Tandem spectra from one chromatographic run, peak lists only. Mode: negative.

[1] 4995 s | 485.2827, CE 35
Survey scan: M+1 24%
| m/z | rel. int. |
|---|---|
| 280.123 | 32 |
| 281.135 | 28 |
| 387.236 | 7 |
| 414.310 | 6 |
| 421.382 | 14 |
| 422.387 | 46 |
| 423.476 | 9 |
| 428.422 | 18 |
| 429.372 | 31 |
| 430.301 | 38 |
| 456.424 | 8 |
| 468.706 | 13 |
| 469.560 | 46 |
| 470.334 | 100 |
| 471.349 | 69 |
| 472.215 | 8 |

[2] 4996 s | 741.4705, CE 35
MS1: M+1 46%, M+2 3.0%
| m/z | rel. int. |
|---|---|
| 277.259 | 14 |
| 505.369 | 100 |

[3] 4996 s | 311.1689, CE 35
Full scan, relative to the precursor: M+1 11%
| m/z | rel. int. |
|---|---|
| 182.932 | 100 |
| 184.064 | 11 |
| 197.126 | 6 |
| 198.140 | 11 |
| 249.145 | 7 |
| 267.283 | 9 |
| 293.180 | 31 |

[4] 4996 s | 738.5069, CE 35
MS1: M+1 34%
| m/z | rel. int. |
|---|---|
| 279.221 | 100 |
| 293.036 | 5 |
| 458.284 | 10 |
| 691.825 | 13 |
| 708.680 | 4 |
| 719.723 | 9 |
| 720.520 | 5 |
| 722.764 | 4 |

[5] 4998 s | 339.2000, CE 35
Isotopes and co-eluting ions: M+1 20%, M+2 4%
| m/z | rel. int. |
|---|---|
| 169.969 | 7 |
| 182.939 | 100 |
| 184.028 | 7 |
| 196.986 | 4 |
| 275.260 | 5 |
| 321.274 | 7 |

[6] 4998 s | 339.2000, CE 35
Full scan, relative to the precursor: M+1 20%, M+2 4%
| m/z | rel. int. |
|---|---|
| 170.035 | 6 |
| 182.970 | 100 |
| 183.999 | 31 |
| 185.027 | 7 |
| 196.974 | 6 |
| 226.084 | 6 |
| 275.253 | 6 |
| 321.301 | 5 |
| 322.235 | 6 |

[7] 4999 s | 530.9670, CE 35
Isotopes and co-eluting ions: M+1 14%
| m/z | rel. int. |
|---|---|
| 168.991 | 26 |
| 219.173 | 22 |
| 256.121 | 33 |
| 281.136 | 98 |
| 331.011 | 100 |
| 352.730 | 25 |
| 381.044 | 32 |
| 426.703 | 21 |
| 446.909 | 20 |
| 469.539 | 48 |
| 473.447 | 28 |
| 483.986 | 31 |
| 485.140 | 41 |
| 486.177 | 68 |
| 494.200 | 19 |
| 495.248 | 25 |
| 512.661 | 45 |
| 513.345 | 35 |

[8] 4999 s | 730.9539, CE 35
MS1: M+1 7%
| m/z | rel. int. |
|---|---|
| 279.233 | 43 |
| 281.101 | 78 |
| 331.156 | 32 |
| 431.067 | 100 |
| 518.183 | 39 |
| 530.973 | 50 |
| 562.683 | 48 |
| 640.855 | 36 |
| 646.813 | 42 |
| 660.927 | 42 |
| 667.242 | 60 |
| 670.176 | 59 |
| 684.364 | 96 |
| 694.398 | 48 |
| 695.301 | 35 |
| 711.027 | 87 |
| 713.098 | 53 |
| 713.761 | 32 |

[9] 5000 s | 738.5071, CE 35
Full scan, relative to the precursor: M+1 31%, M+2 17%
| m/z | rel. int. |
|---|---|
| 279.259 | 100 |
| 458.519 | 7 |
| 476.452 | 10 |
| 630.864 | 17 |
| 635.235 | 5 |
| 690.172 | 6 |
| 692.345 | 5 |
| 718.204 | 6 |

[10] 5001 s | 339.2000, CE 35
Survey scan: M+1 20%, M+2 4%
| m/z | rel. int. |
|---|---|
| 170.075 | 8 |
| 182.936 | 100 |
| 184.001 | 35 |
| 185.002 | 10 |
| 197.003 | 6 |
| 275.220 | 5 |
| 296.031 | 5 |
| 321.212 | 7 |
| 322.267 | 7 |

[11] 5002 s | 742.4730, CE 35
| m/z | rel. int. |
|---|---|
| 277.201 | 19 |
| 412.323 | 9 |
| 413.314 | 4 |
| 505.296 | 100 |
| 506.403 | 54 |
| 696.259 | 7 |

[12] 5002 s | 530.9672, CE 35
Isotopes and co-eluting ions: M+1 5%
| m/z | rel. int. |
|---|---|
| 219.114 | 27 |
| 275.169 | 20 |
| 280.956 | 81 |
| 285.095 | 20 |
| 325.062 | 18 |
| 331.036 | 100 |
| 381.158 | 27 |
| 434.743 | 42 |
| 465.115 | 19 |
| 468.219 | 19 |
| 471.275 | 29 |
| 484.437 | 28 |
| 485.128 | 20 |
| 486.325 | 18 |
| 487.375 | 71 |
| 496.257 | 17 |
| 511.192 | 16 |
| 512.818 | 27 |

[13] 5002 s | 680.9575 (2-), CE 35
| m/z | rel. int. |
|---|---|
| 281.065 | 43 |
| 331.120 | 82 |
| 367.464 | 27 |
| 368.349 | 26 |
| 369.165 | 36 |
| 385.102 | 37 |
| 481.116 | 38 |
| 508.480 | 36 |
| 527.083 | 36 |
| 618.719 | 41 |
| 621.152 | 35 |
| 622.595 | 26 |
| 634.370 | 26 |
| 637.268 | 47 |
| 641.257 | 38 |
| 657.866 | 100 |
| 661.164 | 38 |
| 662.472 | 76 |

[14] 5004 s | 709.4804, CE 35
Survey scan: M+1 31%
| m/z | rel. int. |
|---|---|
| 279.283 | 100 |
| 280.228 | 34 |
| 447.280 | 12 |
| 448.352 | 4 |
| 691.523 | 4 |

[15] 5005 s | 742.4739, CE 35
| m/z | rel. int. |
|---|---|
| 277.324 | 10 |
| 505.270 | 100 |
| 506.346 | 44 |
| 696.320 | 10 |
| 698.760 | 5 |

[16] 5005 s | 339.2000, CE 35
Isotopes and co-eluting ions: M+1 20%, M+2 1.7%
| m/z | rel. int. |
|---|---|
| 170.006 | 8 |
| 183.015 | 100 |
| 183.921 | 33 |
| 185.078 | 11 |
| 239.135 | 6 |
| 295.098 | 5 |
| 321.261 | 6 |
| 322.351 | 4 |

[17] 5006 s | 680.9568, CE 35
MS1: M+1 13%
| m/z | rel. int. |
|---|---|
| 251.154 | 33 |
| 280.916 | 62 |
| 317.250 | 30 |
| 331.136 | 67 |
| 381.056 | 27 |
| 466.964 | 24 |
| 480.916 | 61 |
| 505.190 | 21 |
| 566.561 | 21 |
| 600.349 | 22 |
| 603.139 | 35 |
| 616.621 | 21 |
| 617.666 | 45 |
| 634.255 | 88 |
| 636.771 | 67 |
| 657.713 | 47 |
| 660.164 | 81 |
| 662.560 | 100 |

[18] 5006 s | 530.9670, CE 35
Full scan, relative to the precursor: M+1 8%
| m/z | rel. int. |
|---|---|
| 269.152 | 17 |
| 281.074 | 91 |
| 295.012 | 11 |
| 331.199 | 11 |
| 381.108 | 20 |
| 434.203 | 15 |
| 457.413 | 13 |
| 458.980 | 11 |
| 486.340 | 21 |
| 487.267 | 19 |
| 493.211 | 13 |
| 494.204 | 50 |
| 495.727 | 11 |
| 499.445 | 17 |
| 500.979 | 100 |
| 512.597 | 28 |
| 513.319 | 26 |
| 519.374 | 21 |

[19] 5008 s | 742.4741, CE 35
| m/z | rel. int. |
|---|---|
| 277.287 | 10 |
| 278.281 | 6 |
| 412.281 | 4 |
| 505.261 | 100 |
| 506.349 | 51 |
| 696.099 | 12 |
| 697.579 | 6 |

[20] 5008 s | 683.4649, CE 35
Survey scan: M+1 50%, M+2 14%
| m/z | rel. int. |
|---|---|
| 253.289 | 12 |
| 277.271 | 100 |
| 279.254 | 51 |
| 423.384 | 23 |
| 469.205 | 7 |
| 471.364 | 4 |
| 518.125 | 11 |
| 527.345 | 5 |
| 549.140 | 7 |
| 615.093 | 8 |
| 637.022 | 35 |
| 639.094 | 5 |
| 664.498 | 5 |
| 665.339 | 10 |
| 666.593 | 11 |

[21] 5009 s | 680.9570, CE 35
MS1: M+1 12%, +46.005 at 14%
| m/z | rel. int. |
|---|---|
| 219.067 | 24 |
| 280.977 | 59 |
| 380.417 | 41 |
| 381.096 | 41 |
| 433.171 | 29 |
| 439.128 | 46 |
| 481.051 | 22 |
| 482.163 | 35 |
| 531.204 | 20 |
| 534.706 | 31 |
| 536.517 | 27 |
| 562.953 | 27 |
| 623.112 | 31 |
| 634.142 | 48 |
| 636.235 | 100 |
| 636.879 | 39 |
| 662.561 | 34 |
| 663.381 | 92 |

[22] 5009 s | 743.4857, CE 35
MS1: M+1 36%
| m/z | rel. int. |
|---|---|
| 277.095 | 5 |
| 279.331 | 4 |
| 507.212 | 12 |
| 508.296 | 38 |
| 509.371 | 38 |
| 680.965 | 100 |
| 683.054 | 5 |
| 698.933 | 6 |
| 725.094 | 6 |
| 727.488 | 4 |

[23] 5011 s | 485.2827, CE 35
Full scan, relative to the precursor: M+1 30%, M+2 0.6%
| m/z | rel. int. |
|---|---|
| 280.166 | 48 |
| 281.179 | 6 |
| 413.282 | 7 |
| 421.394 | 44 |
| 422.518 | 13 |
| 427.358 | 7 |
| 428.335 | 27 |
| 429.350 | 34 |
| 430.447 | 7 |
| 455.215 | 5 |
| 467.485 | 4 |
| 469.290 | 100 |
| 470.341 | 61 |
| 471.444 | 12 |

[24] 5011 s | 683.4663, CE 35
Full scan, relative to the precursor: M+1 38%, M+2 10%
| m/z | rel. int. |
|---|---|
| 253.184 | 20 |
| 255.207 | 53 |
| 277.343 | 100 |
| 279.266 | 21 |
| 421.429 | 6 |
| 423.395 | 14 |
| 429.265 | 5 |
| 431.275 | 7 |
| 534.146 | 5 |
| 601.622 | 5 |
| 614.713 | 9 |
| 639.470 | 4 |
| 665.160 | 16 |
| 665.856 | 5 |

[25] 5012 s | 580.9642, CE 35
| m/z | rel. int. |
|---|---|
| 169.029 | 13 |
| 269.006 | 13 |
| 281.064 | 37 |
| 331.077 | 51 |
| 358.227 | 15 |
| 380.997 | 34 |
| 391.098 | 14 |
| 404.270 | 17 |
| 482.667 | 23 |
| 494.949 | 18 |
| 509.584 | 14 |
| 518.264 | 13 |
| 522.500 | 21 |
| 534.046 | 22 |
| 536.518 | 48 |
| 537.413 | 20 |
| 562.523 | 23 |
| 563.487 | 100 |

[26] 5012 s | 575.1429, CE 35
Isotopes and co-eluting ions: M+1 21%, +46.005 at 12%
| m/z | rel. int. |
|---|---|
| 243.212 | 11 |
| 244.053 | 13 |
| 292.794 | 14 |
| 328.740 | 22 |
| 468.960 | 12 |
| 470.330 | 19 |
| 479.089 | 29 |
| 487.081 | 14 |
| 493.540 | 16 |
| 501.194 | 13 |
| 507.030 | 61 |
| 519.113 | 21 |
| 528.852 | 15 |
| 531.196 | 100 |
| 540.392 | 15 |
| 546.595 | 10 |
| 547.599 | 17 |
| 554.978 | 67 |

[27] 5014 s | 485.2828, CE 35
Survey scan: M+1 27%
| m/z | rel. int. |
|---|---|
| 280.131 | 48 |
| 281.223 | 7 |
| 386.152 | 6 |
| 413.276 | 6 |
| 421.404 | 50 |
| 422.347 | 12 |
| 427.270 | 7 |
| 428.263 | 29 |
| 429.293 | 42 |
| 430.382 | 8 |
| 455.223 | 7 |
| 469.269 | 100 |
| 470.323 | 65 |
| 471.338 | 9 |

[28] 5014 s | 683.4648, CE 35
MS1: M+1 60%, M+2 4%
| m/z | rel. int. |
|---|---|
| 225.139 | 7 |
| 253.087 | 11 |
| 255.266 | 57 |
| 277.286 | 100 |
| 279.275 | 26 |
| 423.274 | 11 |
| 445.284 | 14 |
| 486.808 | 18 |
| 577.659 | 7 |
| 605.369 | 6 |
| 617.495 | 8 |
| 619.987 | 8 |
| 620.994 | 8 |
| 639.358 | 13 |
| 647.258 | 7 |
| 663.111 | 13 |
| 665.312 | 29 |
| 674.062 | 10 |

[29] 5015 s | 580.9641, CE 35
| m/z | rel. int. |
|---|---|
| 219.188 | 21 |
| 269.023 | 40 |
| 281.024 | 52 |
| 319.097 | 81 |
| 331.015 | 79 |
| 381.045 | 69 |
| 413.444 | 31 |
| 472.120 | 21 |
| 491.573 | 19 |
| 520.361 | 22 |
| 521.661 | 81 |
| 534.480 | 23 |
| 535.418 | 21 |
| 536.352 | 53 |
| 537.127 | 56 |
| 545.381 | 20 |
| 562.260 | 100 |
| 563.311 | 41 |

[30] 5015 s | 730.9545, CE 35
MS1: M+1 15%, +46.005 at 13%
| m/z | rel. int. |
|---|---|
| 281.157 | 80 |
| 319.342 | 34 |
| 331.082 | 59 |
| 381.121 | 100 |
| 399.138 | 35 |
| 485.675 | 48 |
| 495.412 | 29 |
| 531.132 | 42 |
| 560.651 | 28 |
| 574.134 | 60 |
| 652.814 | 45 |
| 654.424 | 32 |
| 667.314 | 74 |
| 684.439 | 73 |
| 685.350 | 31 |
| 695.451 | 29 |
| 712.996 | 91 |
| 714.048 | 43 |

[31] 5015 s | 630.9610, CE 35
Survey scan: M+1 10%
| m/z | rel. int. |
|---|---|
| 218.891 | 56 |
| 269.112 | 41 |
| 279.281 | 32 |
| 280.900 | 75 |
| 331.068 | 82 |
| 332.207 | 36 |
| 380.969 | 80 |
| 409.315 | 29 |
| 415.234 | 30 |
| 431.130 | 88 |
| 484.268 | 39 |
| 546.995 | 30 |
| 567.080 | 100 |
| 585.469 | 39 |
| 586.226 | 30 |
| 597.219 | 40 |
| 611.148 | 33 |
| 612.206 | 45 |

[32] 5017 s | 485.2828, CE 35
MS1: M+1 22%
| m/z | rel. int. |
|---|---|
| 280.161 | 41 |
| 281.179 | 7 |
| 386.342 | 5 |
| 413.316 | 6 |
| 421.376 | 45 |
| 422.352 | 10 |
| 427.275 | 4 |
| 428.300 | 22 |
| 429.269 | 31 |
| 430.265 | 7 |
| 455.317 | 7 |
| 467.342 | 6 |
| 469.307 | 100 |
| 470.309 | 52 |
| 471.328 | 9 |

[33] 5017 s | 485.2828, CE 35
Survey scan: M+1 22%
| m/z | rel. int. |
|---|---|
| 280.131 | 38 |
| 281.237 | 24 |
| 413.271 | 5 |
| 414.321 | 4 |
| 421.405 | 21 |
| 422.372 | 25 |
| 423.426 | 5 |
| 428.309 | 18 |
| 429.342 | 38 |
| 430.384 | 28 |
| 440.276 | 4 |
| 455.240 | 4 |
| 456.476 | 8 |
| 467.541 | 6 |
| 469.343 | 41 |
| 470.347 | 100 |
| 471.339 | 37 |

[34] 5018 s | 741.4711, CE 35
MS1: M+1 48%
| m/z | rel. int. |
|---|---|
| 277.115 | 13 |
| 413.357 | 4 |
| 505.272 | 100 |

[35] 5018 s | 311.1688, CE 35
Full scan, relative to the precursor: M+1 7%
| m/z | rel. int. |
|---|---|
| 182.945 | 100 |
| 184.086 | 14 |
| 196.981 | 5 |
| 198.100 | 9 |
| 239.142 | 6 |
| 247.200 | 5 |
| 267.145 | 19 |
| 293.314 | 44 |

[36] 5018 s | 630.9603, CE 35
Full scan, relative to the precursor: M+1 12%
| m/z | rel. int. |
|---|---|
| 269.122 | 62 |
| 280.979 | 100 |
| 331.031 | 66 |
| 369.176 | 41 |
| 385.330 | 42 |
| 427.217 | 47 |
| 485.423 | 53 |
| 545.206 | 74 |
| 549.038 | 35 |
| 567.525 | 51 |
| 568.308 | 54 |
| 585.403 | 59 |
| 587.093 | 54 |
| 604.984 | 40 |
| 611.170 | 36 |
| 612.299 | 81 |
| 613.350 | 58 |
| 629.157 | 36 |

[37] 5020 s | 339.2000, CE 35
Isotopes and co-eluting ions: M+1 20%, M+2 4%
| m/z | rel. int. |
|---|---|
| 170.053 | 6 |
| 182.978 | 100 |
| 184.084 | 9 |
| 197.027 | 5 |
| 275.299 | 5 |
| 321.266 | 9 |

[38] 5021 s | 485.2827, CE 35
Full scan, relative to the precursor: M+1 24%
| m/z | rel. int. |
|---|---|
| 280.175 | 30 |
| 281.256 | 32 |
| 387.334 | 5 |
| 415.262 | 4 |
| 421.360 | 12 |
| 422.374 | 48 |
| 423.444 | 6 |
| 428.295 | 21 |
| 429.308 | 39 |
| 430.299 | 36 |
| 431.267 | 5 |
| 456.444 | 6 |
| 468.660 | 14 |
| 469.427 | 21 |
| 470.340 | 100 |
| 471.310 | 61 |
| 472.440 | 7 |

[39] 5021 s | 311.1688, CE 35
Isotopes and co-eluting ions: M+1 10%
| m/z | rel. int. |
|---|---|
| 169.985 | 7 |
| 182.926 | 100 |
| 183.915 | 17 |
| 197.143 | 5 |
| 198.086 | 19 |
| 239.154 | 5 |
| 247.214 | 12 |
| 249.228 | 6 |
| 267.276 | 19 |
| 293.244 | 44 |

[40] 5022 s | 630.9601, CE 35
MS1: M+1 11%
| m/z | rel. int. |
|---|---|
| 319.129 | 39 |
| 330.997 | 72 |
| 375.000 | 31 |
| 431.095 | 55 |
| 467.195 | 38 |
| 485.491 | 55 |
| 486.384 | 72 |
| 530.401 | 27 |
| 538.234 | 25 |
| 557.238 | 39 |
| 571.730 | 100 |
| 572.563 | 32 |
| 584.360 | 37 |
| 585.418 | 22 |
| 587.110 | 36 |
| 610.802 | 29 |
| 612.212 | 23 |
| 613.214 | 70 |

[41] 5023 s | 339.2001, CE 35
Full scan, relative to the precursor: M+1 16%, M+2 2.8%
| m/z | rel. int. |
|---|---|
| 170.070 | 5 |
| 182.968 | 100 |
| 184.056 | 9 |
| 197.023 | 5 |
| 239.085 | 5 |
| 275.267 | 5 |
| 321.257 | 7 |

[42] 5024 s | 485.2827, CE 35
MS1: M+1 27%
| m/z | rel. int. |
|---|---|
| 280.170 | 30 |
| 281.226 | 21 |
| 414.371 | 5 |
| 421.390 | 23 |
| 422.480 | 30 |
| 423.502 | 5 |
| 427.263 | 4 |
| 428.283 | 16 |
| 429.353 | 31 |
| 430.365 | 19 |
| 431.421 | 4 |
| 469.457 | 45 |
| 470.376 | 100 |
| 471.309 | 36 |
| 472.320 | 5 |

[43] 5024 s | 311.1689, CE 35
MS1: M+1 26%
| m/z | rel. int. |
|---|---|
| 169.928 | 5 |
| 183.092 | 100 |
| 184.058 | 15 |
| 196.998 | 7 |
| 198.062 | 11 |
| 243.163 | 4 |
| 249.163 | 6 |
| 265.271 | 5 |
| 267.221 | 25 |
| 293.231 | 54 |

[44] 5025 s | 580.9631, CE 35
| m/z | rel. int. |
|---|---|
| 280.987 | 46 |
| 331.236 | 97 |
| 410.251 | 21 |
| 430.933 | 27 |
| 434.208 | 20 |
| 453.268 | 33 |
| 465.657 | 21 |
| 491.388 | 20 |
| 493.530 | 32 |
| 501.397 | 23 |
| 521.624 | 26 |
| 523.369 | 37 |
| 535.624 | 43 |
| 537.405 | 55 |
| 544.916 | 47 |
| 560.687 | 28 |
| 562.583 | 83 |
| 563.451 | 100 |

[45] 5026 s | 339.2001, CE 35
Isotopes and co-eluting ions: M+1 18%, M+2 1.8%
| m/z | rel. int. |
|---|---|
| 170.044 | 5 |
| 182.999 | 100 |
| 184.021 | 6 |
| 197.060 | 6 |
| 239.080 | 5 |
| 275.251 | 4 |
| 321.304 | 8 |

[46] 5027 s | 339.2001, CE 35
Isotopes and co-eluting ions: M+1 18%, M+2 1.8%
| m/z | rel. int. |
|---|---|
| 170.051 | 5 |
| 182.980 | 100 |
| 184.041 | 36 |
| 184.996 | 12 |
| 197.135 | 5 |
| 239.068 | 5 |
| 339.198 | 31 |

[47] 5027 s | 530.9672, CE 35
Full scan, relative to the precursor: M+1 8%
| m/z | rel. int. |
|---|---|
| 169.079 | 16 |
| 180.943 | 13 |
| 218.874 | 10 |
| 268.833 | 12 |
| 281.047 | 100 |
| 331.073 | 60 |
| 381.204 | 14 |
| 409.325 | 22 |
| 419.468 | 10 |
| 434.334 | 32 |
| 451.434 | 11 |
| 485.110 | 13 |
| 491.070 | 19 |
| 494.245 | 23 |
| 495.215 | 23 |
| 512.458 | 22 |
| 513.179 | 24 |
| 520.766 | 11 |

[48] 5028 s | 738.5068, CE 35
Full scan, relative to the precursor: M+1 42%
| m/z | rel. int. |
|---|---|
| 279.311 | 100 |
| 325.894 | 6 |
| 458.416 | 4 |
| 460.374 | 5 |
| 506.349 | 7 |
| 554.587 | 6 |
| 582.203 | 4 |
| 631.052 | 5 |
| 692.594 | 6 |
| 694.468 | 15 |
| 720.220 | 12 |

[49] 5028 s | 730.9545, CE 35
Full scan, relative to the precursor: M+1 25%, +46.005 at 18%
| m/z | rel. int. |
|---|---|
| 281.125 | 33 |
| 318.874 | 25 |
| 381.167 | 28 |
| 469.002 | 19 |
| 481.040 | 87 |
| 498.108 | 24 |
| 504.493 | 34 |
| 573.547 | 32 |
| 637.363 | 21 |
| 667.284 | 34 |
| 673.282 | 16 |
| 673.905 | 20 |
| 691.171 | 19 |
| 701.882 | 35 |
| 712.695 | 100 |
| 713.553 | 39 |
| 715.224 | 31 |
| 716.779 | 30 |

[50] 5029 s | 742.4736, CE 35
| m/z | rel. int. |
|---|---|
| 277.325 | 10 |
| 278.290 | 5 |
| 412.314 | 9 |
| 505.224 | 100 |
| 506.325 | 44 |
| 696.038 | 6 |

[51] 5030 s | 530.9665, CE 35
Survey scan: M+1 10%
| m/z | rel. int. |
|---|---|
| 197.784 | 16 |
| 219.088 | 26 |
| 280.918 | 85 |
| 331.127 | 100 |
| 370.818 | 35 |
| 380.861 | 18 |
| 381.662 | 20 |
| 417.342 | 19 |
| 432.407 | 16 |
| 434.317 | 50 |
| 469.337 | 40 |
| 470.492 | 24 |
| 484.542 | 25 |
| 485.213 | 25 |
| 488.515 | 16 |
| 495.989 | 31 |
| 512.702 | 45 |
| 513.548 | 20 |

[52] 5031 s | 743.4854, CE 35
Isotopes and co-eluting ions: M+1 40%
| m/z | rel. int. |
|---|---|
| 279.307 | 5 |
| 280.268 | 11 |
| 507.290 | 14 |
| 508.249 | 42 |
| 509.398 | 37 |
| 680.979 | 100 |
| 681.887 | 4 |
| 722.491 | 5 |
| 727.462 | 7 |

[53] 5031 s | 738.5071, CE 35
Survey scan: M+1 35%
| m/z | rel. int. |
|---|---|
| 279.248 | 100 |
| 458.451 | 13 |
| 631.310 | 5 |
| 650.814 | 6 |
| 671.032 | 7 |
| 691.845 | 7 |
| 695.235 | 4 |
| 711.151 | 9 |
| 719.207 | 12 |

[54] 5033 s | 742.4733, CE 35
| m/z | rel. int. |
|---|---|
| 277.282 | 11 |
| 412.497 | 8 |
| 505.263 | 100 |
| 506.381 | 43 |

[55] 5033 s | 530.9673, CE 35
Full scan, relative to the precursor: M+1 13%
| m/z | rel. int. |
|---|---|
| 219.112 | 24 |
| 269.200 | 34 |
| 281.099 | 100 |
| 331.188 | 74 |
| 339.025 | 34 |
| 347.275 | 15 |
| 357.378 | 22 |
| 400.292 | 21 |
| 403.413 | 29 |
| 407.223 | 20 |
| 408.204 | 22 |
| 435.422 | 19 |
| 480.027 | 19 |
| 484.194 | 19 |
| 486.305 | 72 |
| 487.385 | 35 |
| 512.249 | 77 |
| 513.438 | 97 |

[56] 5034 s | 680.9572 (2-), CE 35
| m/z | rel. int. |
|---|---|
| 251.502 | 28 |
| 279.313 | 100 |
| 280.932 | 71 |
| 331.100 | 58 |
| 381.157 | 29 |
| 418.861 | 28 |
| 431.071 | 55 |
| 467.552 | 26 |
| 485.076 | 31 |
| 493.125 | 46 |
| 498.865 | 25 |
| 551.207 | 45 |
| 593.210 | 71 |
| 625.164 | 26 |
| 634.662 | 77 |
| 639.361 | 52 |
| 661.035 | 70 |
| 662.575 | 28 |

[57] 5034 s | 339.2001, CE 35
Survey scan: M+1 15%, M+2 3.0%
| m/z | rel. int. |
|---|---|
| 182.988 | 100 |
| 183.992 | 31 |
| 185.032 | 13 |
| 197.002 | 6 |
| 226.145 | 5 |
| 275.240 | 5 |
| 321.369 | 11 |
| 322.361 | 6 |

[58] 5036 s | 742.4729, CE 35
| m/z | rel. int. |
|---|---|
| 412.463 | 6 |
| 505.268 | 100 |
| 506.385 | 35 |

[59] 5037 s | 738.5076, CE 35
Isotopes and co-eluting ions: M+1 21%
| m/z | rel. int. |
|---|---|
| 279.285 | 100 |
| 458.425 | 10 |
| 608.765 | 4 |
| 631.012 | 4 |
| 719.478 | 7 |
| 720.413 | 11 |

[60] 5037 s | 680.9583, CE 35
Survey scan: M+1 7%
| m/z | rel. int. |
|---|---|
| 219.220 | 29 |
| 278.269 | 34 |
| 371.318 | 21 |
| 381.086 | 31 |
| 386.379 | 15 |
| 416.487 | 18 |
| 430.983 | 40 |
| 449.418 | 16 |
| 481.477 | 20 |
| 502.834 | 17 |
| 545.231 | 15 |
| 547.340 | 28 |
| 583.383 | 16 |
| 593.369 | 46 |
| 620.765 | 19 |
| 634.332 | 21 |
| 650.046 | 17 |
| 662.817 | 100 |

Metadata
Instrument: LTQ-FT (Thermo Fisher Scientific)
Sample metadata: blank injection
Project: LC-MS analysis of parsley
